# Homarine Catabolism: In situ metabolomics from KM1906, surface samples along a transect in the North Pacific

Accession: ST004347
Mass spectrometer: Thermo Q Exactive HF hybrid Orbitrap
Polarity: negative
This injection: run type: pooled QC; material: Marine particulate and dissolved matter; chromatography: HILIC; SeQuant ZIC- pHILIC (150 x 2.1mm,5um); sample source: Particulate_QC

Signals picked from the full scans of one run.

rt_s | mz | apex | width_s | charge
973 | 172.007 | 5.2e4 | 12 | -
974 | 136.979 | 6.0e4 | 16 | -
974 | 311.169 | 5.9e4 | 5 | -
974 | 152.035 | 5.5e4 | 9 | -
974 | 78.958 | 4.0e4 | 10 | -
975 | 146.024 | 7.7e4 | 32 | -
975 | 193.973 | 6.7e4 | 7 | -
975 | 165.040 | 6.3e4 | 28 | -
975 | 325.185 | 5.0e4 | 12 | -
975 | 88.987 | 4.8e4 | 14 | -
976 | 135.970 | 4.0e4 | 9 | -
977 | 123.901 | 7.4e4 | 12 | -
977 | 227.202 | 6.4e4 | 15 | -
979 | 159.067 | 8.2e4 | 13 | -
980 | 165.019 | 1.6e5 | 20 | -
981 | 164.939 | 4.6e4 | 7 | -
981 | 142.962 | 4.4e4 | 4 | -
982 | 209.009 | 2.2e5 | 15 | -
982 | 107.043 | 7.5e4 | 7 | -
982 | 112.998 | 6.8e4 | 23 | -
982 | 174.954 | 6.1e4 | 30 | -
982 | 65.997 | 5.9e4 | 8 | -
982 | 71.013 | 5.9e4 | 5 | -
982 | 123.922 | 3.9e4 | 11 | -
983 | 61.001 | 1.8e5 | 22 | -
983 | 143.071 | 4.9e4 | 28 | -
984 | 100.985 | 1.9e5 | 25 | -
984 | 156.000 | 1.7e5 | 313 | -
984 | 74.024 | 7.3e4 | 15 | -
984 | 258.922 | 6.2e4 | 6 | -
985 | 311.169 | 6.7e4 | 12 | -
987 | 91.980 | 4.4e4 | 14 | -
988 | 103.039 | 3.9e4 | 9 | -
989 | 207.953 | 8.1e4 | 26 | -
989 | 215.083 | 6.1e4 | 5 | -
989 | 337.906 | 5.4e4 | 17 | -
990 | 111.019 | 8.0e4 | 5 | -
990 | 94.931 | 7.0e4 | 11 | -
990 | 196.910 | 5.3e4 | 24 | -
990 | 136.979 | 4.3e4 | 6 | -
991 | 212.236 | 1.9e5 | 15 | -
991 | 96.008 | 8.1e4 | 7 | -
991 | 325.184 | 6.2e4 | 20 | -
992 | 273.883 | 1.4e5 | 19 | -
992 | 215.068 | 5.5e4 | 7 | -
993 | 120.056 | 2.0e5 | 7 | -
993 | 130.040 | 1.2e5 | 6 | -
993 | 133.051 | 1.2e5 | 9 | -
993 | 162.067 | 8.0e4 | 6 | -
994 | 91.029 | 3.5e5 | 8 | -
994 | 68.013 | 3.2e5 | 4 | -
994 | 145.051 | 3.1e5 | 6 | -
994 | 92.024 | 3.0e5 | 4 | -
994 | 136.051 | 2.7e5 | 4 | -
994 | 82.029 | 2.4e5 | 4 | -
994 | 122.035 | 2.4e5 | 6 | -
994 | 66.009 | 2.3e5 | 6 | -
994 | 65.013 | 2.3e5 | 5 | -
994 | 163.062 | 2.2e5 | 7 | -
994 | 148.051 | 2.1e5 | 5 | -
994 | 105.045 | 1.9e5 | 4 | -
994 | 134.035 | 1.9e5 | 5 | -
994 | 131.035 | 1.9e5 | 6 | -
994 | 110.035 | 1.7e5 | 5 | -
994 | 123.055 | 1.6e5 | 8 | -
994 | 82.040 | 1.6e5 | 6 | -
994 | 175.062 | 1.5e5 | 5 | -
994 | 171.067 | 1.4e5 | 7 | -
994 | 108.019 | 1.4e5 | 5 | -
994 | 150.066 | 1.4e5 | 10 | -
994 | 93.008 | 1.3e5 | 8 | -
994 | 107.024 | 1.3e5 | 5 | -
994 | 149.046 | 1.3e5 | 7 | -
994 | 118.040 | 1.3e5 | 8 | -
994 | 99.925 | 1.2e5 | 17 | -
994 | 111.055 | 1.2e5 | 4 | -
994 | 157.051 | 1.2e5 | 9 | -
994 | 81.045 | 1.2e5 | 8 | -
994 | 138.066 | 1.2e5 | 6 | -
994 | 219.175 | 1.1e5 | 15 | -
994 | 159.067 | 1.0e5 | 5 | -
994 | 69.008 | 1.0e5 | 5 | -
994 | 90.009 | 9.8e4 | 8 | -
994 | 124.051 | 9.3e4 | 6 | -
994 | 173.046 | 8.9e4 | 5 | -
994 | 177.078 | 8.9e4 | 6 | -
994 | 147.067 | 8.7e4 | 5 | -
994 | 189.078 | 7.9e4 | 5 | -
994 | 125.035 | 7.9e4 | 13 | -
994 | 214.934 | 7.3e4 | 15 | -
994 | 121.040 | 6.9e4 | 9 | -
994 | 99.019 | 6.4e4 | 5 | -
994 | 137.035 | 5.8e4 | 5 | -
994 | 172.062 | 5.8e4 | 5 | -
994 | 61.027 | 5.8e4 | 26 | -
994 | 173.977 | 5.7e4 | 34 | -
994 | 161.046 | 5.3e4 | 6 | -
995 | 114.933 | 2.0e5 | 24 | -
995 | 283.630 | 6.2e4 | 9 | -
995 | 316.891 | 4.3e4 | 11 | -
995 | 164.939 | 5.9e4 | 8 | -
995 | 192.951 | 5.8e4 | 37 | -
995 | 114.935 | 5.1e4 | 31 | -
995 | 227.202 | 5.0e4 | 8 | -
995 | 174.974 | 4.6e4 | 7 | -
996 | 192.911 | 2.1e5 | 19 | -
996 | 61.017 | 1.9e5 | 6 | -
996 | 212.240 | 9.1e4 | 14 | -
996 | 193.973 | 8.9e4 | 12 | -
996 | 350.861 | 8.6e4 | 23 | -
997 | 196.903 | 1.7e5 | 24 | -
997 | 272.925 | 7.1e4 | 5 | -
998 | 274.881 | 8.5e4 | 15 | -
998 | 337.906 | 4.4e4 | 5 | -
999 | 118.926 | 1.5e5 | 14 | -
999 | 135.035 | 6.6e4 | 18 | -
1002 | 123.962 | 3.8e4 | 9 | -
1003 | 118.941 | 3.6e5 | 4 | -
1003 | 152.917 | 2.8e5 | 4 | -
1003 | 136.891 | 2.7e5 | 4 | -
1003 | 98.963 | 2.1e5 | 5 | -
1003 | 138.937 | 1.5e5 | 3 | -
1003 | 92.959 | 1.4e5 | 11 | -
1003 | 210.908 | 7.9e4 | 9 | -
1003 | 112.998 | 4.3e4 | 10 | -
1004 | 117.018 | 6.3e4 | 30 | -
1005 | 112.936 | 1.9e5 | 17 | -
1005 | 256.237 | 1.2e5 | 118 | -
1005 | 157.086 | 4.7e4 | 7 | -
1005 | 71.013 | 4.4e4 | 19 | -
1005 | 237.124 | 5.2e4 | 7 | -
1007 | 188.954 | 1.1e5 | 31 | -
1007 | 174.974 | 5.1e4 | 7 | -
1008 | 146.024 | 7.1e4 | 19 | -
1008 | 103.039 | 6.1e4 | 25 | -
1008 | 249.970 | 5.2e4 | 20 | -
1008 | 107.049 | 3.9e4 | 7 | -
1009 | 141.966 | 5.9e4 | 30 | -
1010 | 142.962 | 7.8e4 | 26 | -
1010 | 136.979 | 7.0e4 | 51 | -
1010 | 206.163 | 6.0e4 | 12 | -
1010 | 311.169 | 5.6e4 | 12 | -
1011 | 200.986 | 3.7e4 | 12 | -
1013 | 116.949 | 1.0e5 | 30 | -
1013 | 151.039 | 5.3e4 | 5 | -
1014 | 96.008 | 4.9e4 | 14 | -
1014 | 141.000 | 1.8e5 | 11 | -
1015 | 61.001 | 1.8e5 | 19 | -
1015 | 80.011 | 7.4e4 | 143 | -
1015 | 137.035 | 5.9e4 | 19 | -
1015 | 157.000 | 4.2e4 | 7 | -
1016 | 125.035 | 7.1e4 | 10 | -
1017 | 215.082 | 4.2e4 | 7 | -
1018 | 227.006 | 1.0e5 | 16 | -
1018 | 114.019 | 6.6e4 | 11 | -
1019 | 162.067 | 6.4e4 | 12 | -
1019 | 311.169 | 4.6e4 | 7 | -
1020 | 141.000 | 2.3e5 | 32 | -
1021 | 98.966 | 1.0e5 | 22 | -
1021 | 212.132 | 9.9e4 | 58 | -
1022 | 214.080 | 3.7e5 | 34 | -
1022 | 112.998 | 6.2e4 | 22 | -
1022 | 116.019 | 5.1e4 | 11 | -
1023 | 214.080 | 4.0e5 | 19 | -
1023 | 76.997 | 6.3e4 | 30 | -
1023 | 115.003 | 5.3e4 | 20 | -
1024 | 283.630 | 5.1e4 | 31 | -
1025 | 61.115 | 1.5e5 | 37 | -
1025 | 166.952 | 5.4e4 | 9 | -
1025 | 99.019 | 5.4e4 | 5 | -
1026 | 180.958 | 7.2e4 | 13 | -
1026 | 157.000 | 5.2e4 | 24 | -
1026 | 61.036 | 6.1e4 | 16 | -
1027 | 272.925 | 9.2e4 | 33 | -
1028 | 198.078 | 4.1e4 | 6 | -
1029 | 111.055 | 6.5e4 | 26 | -
1029 | 249.970 | 6.1e4 | 15 | -
1029 | 138.066 | 5.4e4 | 16 | -
1030 | 189.078 | 7.2e4 | 15 | -
1030 | 214.934 | 5.6e4 | 20 | -
1030 | 146.024 | 4.9e4 | 5 | -
1030 | 146.072 | 4.3e4 | 21 | -
1031 | 195.947 | 7.3e4 | 28 | -
1031 | 164.939 | 7.2e4 | 15 | -
1031 | 211.067 | 6.6e4 | 13 | -
1031 | 93.008 | 6.3e4 | 27 | -
1031 | 143.071 | 4.8e4 | 6 | -
1031 | 200.986 | 4.1e4 | 4 | -
1032 | 136.939 | 3.5e5 | 4 | -
1032 | 155.946 | 5.1e4 | 17 | -
1033 | 219.175 | 8.3e4 | 46 | -
1034 | 174.974 | 8.4e4 | 14 | -
1034 | 74.024 | 7.8e4 | 54 | -
1034 | 263.912 | 6.4e4 | 12 | -
1034 | 151.039 | 4.8e4 | 10 | -
1036 | 174.954 | 1.0e5 | 23 | -
1036 | 93.018 | 5.0e4 | 15 | -
1037 | 200.986 | 4.6e4 | 7 | -
1037 | 141.966 | 4.5e4 | 15 | -
1037 | 180.958 | 6.7e4 | 35 | -
